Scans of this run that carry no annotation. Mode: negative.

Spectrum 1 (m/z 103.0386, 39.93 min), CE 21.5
     peak_mz    Abundance
      57.033           71
      99.924           48
     100.925          100
     103.039           53

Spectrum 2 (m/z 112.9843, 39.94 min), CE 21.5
     peak_mz    Abundance
      68.994          100
     112.984           10

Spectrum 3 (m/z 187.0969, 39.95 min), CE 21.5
     peak_mz    Abundance
      71.085           13
      83.003            3
      97.930            3
      98.938            3
      99.924            5
     113.925            4
     125.096           53
     126.100            3
     142.897            9
     142.928            4
     143.071            2
     143.898           12
     158.891           12
     159.893           23
     169.086            3
     187.097          100

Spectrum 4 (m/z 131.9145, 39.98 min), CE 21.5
     peak_mz    Abundance
      99.924            6
     100.932            6
     115.919          100

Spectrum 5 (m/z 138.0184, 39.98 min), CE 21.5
     peak_mz    Abundance
      64.892            4
      99.924            5
     108.020            9
     138.019          100

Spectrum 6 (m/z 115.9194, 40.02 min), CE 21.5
     peak_mz    Abundance
      99.924           10
     115.919          100

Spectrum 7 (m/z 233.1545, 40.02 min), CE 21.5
     peak_mz    Abundance
      83.049            1
     161.846            1
     188.941            1
     233.154          100

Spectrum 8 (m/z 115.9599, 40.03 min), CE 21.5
     peak_mz    Abundance
      69.981            5
      99.924          100
     115.962            5

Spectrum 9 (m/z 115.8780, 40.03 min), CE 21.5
     peak_mz    Abundance
      99.924          100
     115.879            5

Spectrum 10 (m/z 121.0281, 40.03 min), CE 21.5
     peak_mz    Abundance
      62.494            5
      70.849           20
      70.853           11
      73.856            5
      75.250            4
      76.656            4
     100.924            8
     121.028          100

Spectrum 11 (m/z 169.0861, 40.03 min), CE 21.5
     peak_mz    Abundance
      70.946           18
      70.950           21
      97.064           10
     125.059            9
     125.096          100
     169.086           36

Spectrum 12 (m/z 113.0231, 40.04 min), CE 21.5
     peak_mz    Abundance
      68.994          100

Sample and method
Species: Solanum lycopersicum
Instrument: Thermo Q Exactive Plus Orbitrap
Strain: Moneymaker
Method: C30 reversed phase, negative mode
Treatment: control (no waterlogging)
Extract: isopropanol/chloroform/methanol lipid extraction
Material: roots
Sample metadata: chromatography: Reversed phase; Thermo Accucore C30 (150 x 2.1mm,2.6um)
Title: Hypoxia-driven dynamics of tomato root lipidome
